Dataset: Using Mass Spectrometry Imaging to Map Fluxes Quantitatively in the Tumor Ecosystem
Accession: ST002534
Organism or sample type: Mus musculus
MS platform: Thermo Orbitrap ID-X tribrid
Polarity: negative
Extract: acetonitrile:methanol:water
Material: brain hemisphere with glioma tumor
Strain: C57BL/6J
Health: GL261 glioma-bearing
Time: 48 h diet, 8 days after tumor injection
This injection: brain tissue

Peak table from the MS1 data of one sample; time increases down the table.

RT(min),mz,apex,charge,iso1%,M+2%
15.25,78.958,3.0e4,-,-,-
15.25,116.928,8.8e3,-,-,-
15.25,350.914,5.3e3,-,-,-
15.25,178.051,4.1e3,-,-,-
15.25,138.935,3.9e3,-,-,-
15.25,94.001,2.1e3,-,-,-
15.25,179.056,1.6e3,-,-,-
15.28,97.041,2.6e3,-,-,-
15.28,82.030,2.2e3,-,-,-
15.28,99.926,1.7e3,-,-,-
15.28,275.882,1.4e3,-,-,-
15.31,124.040,3.6e3,-,-,-
15.31,102.056,2.8e3,-,-,-
15.31,550.843,2.7e3,-,-,-
15.34,112.052,1.2e4,1,6,-
15.34,83.025,6.9e3,-,-,-
15.34,162.982,2.8e3,-,-,-
15.34,115.040,2.4e3,-,-,-
15.34,116.035,2.2e3,-,-,-
15.34,216.922,2.2e3,-,-,-
15.34,272.924,1.4e3,-,-,-
15.38,274.882,1.0e4,-,-,-
15.38,175.960,5.5e3,-,-,-
15.38,91.040,5.0e3,-,-,-
15.38,117.929,3.5e3,-,-,-
15.38,648.823,1.9e3,-,-,-
15.38,94.030,1.9e3,-,-,-
15.44,120.972,2.4e3,-,-,-
15.44,80.964,2.1e3,-,-,-
15.48,91.040,5.9e3,-,-,-
15.48,216.922,2.6e3,-,-,-
15.51,94.993,2.7e4,-,-,-
15.51,86.975,1.4e4,-,-,-
15.51,461.866,1.4e3,-,-,-
15.54,173.496,5.2e3,-,-,-
15.54,142.051,2.1e3,-,-,-
15.54,88.988,2.0e3,-,-,-
15.58,95.980,7.3e3,-,-,-
15.58,162.982,2.2e3,-,-,-
15.58,82.030,2.0e3,-,-,-
15.58,99.926,1.5e3,-,-,-
15.58,110.025,1.5e3,-,-,-
15.58,216.934,1.3e3,-,-,-
15.61,75.962,3.7e3,-,-,-
15.61,114.936,1.9e3,-,-,-
15.64,134.047,4.6e3,-,-,-
15.64,74.025,2.8e3,-,-,-
15.64,97.041,2.5e3,-,-,-
15.64,390.878,2.1e3,-,-,-
15.64,434.833,1.9e3,-,-,-
15.64,149.047,1.7e3,-,-,-
15.68,94.993,2.7e4,-,-,-
15.68,392.877,1.3e4,-,-,-
15.68,87.009,6.8e3,-,-,-
15.68,160.949,2.2e3,-,-,-
15.68,87.045,2.1e3,-,-,-
15.68,87.003,1.6e3,-,-,-
15.68,102.020,1.5e3,-,-,-
15.71,90.971,8.0e3,-,-,-
15.71,96.977,6.2e3,-,-,-
15.71,121.029,3.6e3,-,-,-
15.71,724.830,1.8e3,-,-,-
15.74,133.014,7.4e3,-,-,-
15.74,107.934,4.6e3,-,-,-
15.74,125.899,3.9e3,-,-,-
15.74,560.841,2.1e3,-,-,-
15.78,98.025,5.5e3,-,-,-
15.78,472.858,2.2e3,-,-,-
15.78,87.045,2.2e3,-,-,-
15.81,74.025,2.3e3,-,-,-
15.84,191.020,1.7e4,-,-,-
15.84,83.025,8.1e3,-,-,-
15.87,98.025,5.8e3,-,-,-
15.87,134.047,5.6e3,-,-,-
15.87,179.056,2.3e3,-,-,-
